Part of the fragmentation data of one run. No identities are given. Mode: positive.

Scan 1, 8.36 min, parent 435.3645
87.043   10; 98.983   100; 116.995   8; 196.987   7; 211.106   9; 212.058   8; 343.247   8; 348.307   10; 416.386   9; 433.235   23

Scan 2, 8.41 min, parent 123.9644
122.970   3; 123.092   8; 123.963   53; 124.038   3; 124.086   100

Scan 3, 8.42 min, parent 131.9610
86.095   17; 87.099   4; 121.965   100; 131.963   30

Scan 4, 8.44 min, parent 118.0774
78.010   67; 94.944   100

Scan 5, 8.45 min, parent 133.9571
78.034   5; 121.961   5; 123.963   100; 133.959   34

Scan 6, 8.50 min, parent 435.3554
98.983   100; 116.994   24; 162.966   8; 167.033   10; 170.201   8; 241.036   8; 249.197   9; 262.829   10; 267.083   7; 433.299   21

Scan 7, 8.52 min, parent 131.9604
77.039   5; 86.094   4; 103.952   4; 119.021   5; 121.965   100; 122.966   4; 123.964   15; 131.960   34

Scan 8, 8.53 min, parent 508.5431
99.120   11; 117.089   17; 175.132   12; 183.209   10; 187.056   13; 256.264   18; 336.673   14; 403.393   16; 492.425   11; 508.549   100

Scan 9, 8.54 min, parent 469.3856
87.042   7; 135.120   8; 181.945   5; 284.810   4; 331.334   5; 466.534   38; 467.224   6; 467.297   7; 467.541   18; 469.389   100

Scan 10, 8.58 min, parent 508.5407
146.107   7; 226.215   5; 303.277   5; 315.875   6; 326.301   5; 340.358   7; 382.757   6; 461.423   6; 488.351   6; 508.547   100

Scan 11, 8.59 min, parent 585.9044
115.112   47; 117.089   60; 227.199   100; 239.161   22; 242.904   23; 331.950   27; 558.018   24; 582.871   26; 583.365   71; 585.911   59

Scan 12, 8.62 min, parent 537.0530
117.090   14; 175.133   18; 186.124   17; 256.265   16; 281.286   13; 282.279   100; 299.299   38; 311.293   10; 372.098   11; 535.335   13

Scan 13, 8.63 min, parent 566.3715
101.065   11; 227.200   28; 281.289   16; 282.273   36; 299.300   20; 310.311   44; 311.307   14; 563.495   13; 563.890   11; 566.371   100

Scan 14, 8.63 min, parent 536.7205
115.077   25; 117.088   30; 175.131   18; 176.134   18; 203.128   16; 215.145   16; 233.177   16; 282.280   100; 283.280   14; 299.307   16

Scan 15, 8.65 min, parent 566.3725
227.205   13; 281.293   15; 282.281   18; 299.304   14; 310.312   33; 311.311   21; 327.334   13; 563.372   19; 563.898   13; 566.374   100

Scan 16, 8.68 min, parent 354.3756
147.111   5; 212.198   4; 284.296   26; 285.298   5; 286.314   5; 289.298   5; 310.311   6; 338.346   5; 350.790   5; 354.372   100

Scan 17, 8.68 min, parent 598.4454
81.030   100; 87.043   38; 115.110   52; 117.091   42; 173.142   34; 214.153   43; 255.153   34; 339.325   39; 358.328   43; 598.440   97

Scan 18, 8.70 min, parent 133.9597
77.038   8; 84.969   10; 121.967   8; 122.970   5; 123.963   100

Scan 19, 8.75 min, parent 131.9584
86.096   11; 98.005   4; 121.965   100; 131.960   17

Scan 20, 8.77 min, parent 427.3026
125.093   7; 133.969   7; 145.097   7; 240.238   6; 258.894   6; 271.153   7; 336.328   7; 381.824   5; 425.358   5; 427.305   100

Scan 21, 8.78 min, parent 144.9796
121.965   100; 123.965   3; 131.961   25; 144.981   35

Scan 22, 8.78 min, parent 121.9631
103.949   1; 121.964   100

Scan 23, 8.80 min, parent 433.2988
98.982   52; 179.001   13; 180.983   16; 181.977   15; 194.994   9; 197.009   16; 198.990   11; 214.984   13; 351.181   9; 433.299   100

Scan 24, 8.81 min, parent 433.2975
98.983   67; 164.981   24; 178.999   11; 180.981   8; 196.979   7; 198.991   11; 199.012   9; 210.998   9; 213.005   21; 433.299   100

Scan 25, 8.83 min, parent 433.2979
98.982   82; 116.997   18; 178.999   39; 180.998   18; 194.996   54; 210.993   25; 213.003   27; 214.982   24; 228.998   22; 433.297   100

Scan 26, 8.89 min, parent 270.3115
121.031   57; 182.875   87; 186.098   100

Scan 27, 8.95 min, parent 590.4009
220.174   8; 245.166   7; 310.310   35; 342.221   11; 458.321   8; 587.431   8; 587.547   30; 588.414   8; 588.559   8; 590.403   100

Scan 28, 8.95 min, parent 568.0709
117.089   43; 175.131   32; 281.298   20; 282.279   100; 283.271   20; 299.300   27; 310.308   63; 311.314   28; 565.573   68; 566.560   42

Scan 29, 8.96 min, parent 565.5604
81.031   15; 117.090   35; 158.125   14; 175.133   21; 282.278   100; 310.308   79; 311.311   36; 562.325   14; 563.392   28; 565.568   91

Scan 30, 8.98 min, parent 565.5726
108.085   14; 117.092   13; 175.130   16; 281.297   31; 282.278   83; 309.325   15; 310.312   100; 311.313   19; 563.519   12; 565.567   93

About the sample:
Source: Homo sapiens
Instrument: maXis impact HD
Sample: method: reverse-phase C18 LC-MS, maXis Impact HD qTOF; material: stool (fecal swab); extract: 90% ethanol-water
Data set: American Gut Phase 1 - Metabolomics
